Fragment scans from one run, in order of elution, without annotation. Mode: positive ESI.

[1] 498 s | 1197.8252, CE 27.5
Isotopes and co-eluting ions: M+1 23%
**top, over 70%** 564.2325; 565.2366
**high, 30 to 70%** 219.1748; 220.1785; 563.2287; 620.2939; 621.3016; 676.3552; 677.3625; 732.4180; 733.4260; 734.4214
**mid, 10 to 30%** 91.9528; 566.2350

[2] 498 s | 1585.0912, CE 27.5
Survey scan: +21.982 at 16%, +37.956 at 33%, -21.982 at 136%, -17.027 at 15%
**top, over 70%** 146.9822; 595.4717; 596.4769; 645.4795
**high, 30 to 70%** 646.4910; 719.4659; 720.4697; 769.4907; 778.5447
**mid, 10 to 30%** 644.5413; 770.4796; 779.5473; 828.5528; 911.2449

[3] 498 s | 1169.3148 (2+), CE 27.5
**top, over 70%** 595.4691
**high, 30 to 70%** 621.4865; 719.4633; 778.5414
**mid, 10 to 30%** 276.0453; 290.1835; 408.9145; 445.8113; 572.5605; 596.4771; 745.4755; 804.5600; 1105.0393

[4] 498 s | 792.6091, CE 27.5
**top, over 70%** 184.0740
**high, 30 to 70%** 146.9823; 609.4885
**mid, 10 to 30%** 86.0966; 91.9504
**low, up to 10%** 73.8747; 81.0702; 89.0602; 95.0856; 185.0777; 186.1000; 587.5016; 733.4669; 749.4088

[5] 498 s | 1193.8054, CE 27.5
**top, over 70%** 259.1702
**high, 30 to 70%** 91.9540; 260.1733
**mid, 10 to 30%** 91.9476; 146.9825; 563.2286; 675.3500
**low, up to 10%** 86.0971; 124.9974; 219.1765; 306.0962; 595.4705; 731.4091; 792.1687

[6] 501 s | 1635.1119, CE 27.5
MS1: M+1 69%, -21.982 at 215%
**top, over 70%** 645.4865
**high, 30 to 70%** 646.4898; 769.4792
**mid, 10 to 30%** 146.9822; 623.5056; 770.4834; 828.5521; 829.5579
**low, up to 10%** 198.0898; 513.2410; 624.5107; 647.4966

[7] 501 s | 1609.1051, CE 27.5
**top, over 70%** 645.4867
**high, 30 to 70%** 769.4843; 828.5529
**mid, 10 to 30%** 146.9816; 184.0740; 595.4734; 623.5040; 646.4904; 770.4674; 778.5228; 1203.3134
**low, up to 10%** 229.6897; 307.3663; 470.6442

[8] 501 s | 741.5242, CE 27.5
**top, over 70%** 184.0739
**mid, 10 to 30%** 185.0773
**low, up to 10%** 86.0965; 91.9487; 91.9547; 95.0858; 162.9566; 594.4812; 600.5113; 682.4540

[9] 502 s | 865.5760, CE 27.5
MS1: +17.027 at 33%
**top, over 70%** 91.9490; 184.0739
**high, 30 to 70%** 91.9551
**mid, 10 to 30%** 87.9538; 253.8636; 395.9778; 573.7596; 638.9852

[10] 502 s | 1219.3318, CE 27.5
**top, over 70%** 91.9503
**high, 30 to 70%** 146.9824; 645.4828
**mid, 10 to 30%** 86.0967; 240.0151; 563.6143; 620.0288; 1040.8361

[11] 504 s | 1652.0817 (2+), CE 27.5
**top, over 70%** 351.8347; 540.2983; 1052.5498; 1410.2483; 1915.3540; 2735.8909
**high, 30 to 70%** 351.7921; 643.7020; 666.4838; 703.1715; 747.8893; 1003.7052; 1080.7841

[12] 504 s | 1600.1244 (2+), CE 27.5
**top, over 70%** 645.4845
**high, 30 to 70%** 542.4945; 646.4931; 666.4860; 725.5636; 769.4872; 770.4852; 828.5554
**mid, 10 to 30%** 709.4741; 726.5607; 829.5725; 1173.3119; 1563.3971; 2794.6875

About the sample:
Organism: Mus musculus
MS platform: Thermo Q Exactive Orbitrap
Material: blood plasma
Medium: high-fat diet
Treatment: dimethyl fumarate
Run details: chromatography: Reversed phase; Thermo Acclaim C30 (150 x 2.1mm,3um); diet: HFD; sample source: Plasma
Title: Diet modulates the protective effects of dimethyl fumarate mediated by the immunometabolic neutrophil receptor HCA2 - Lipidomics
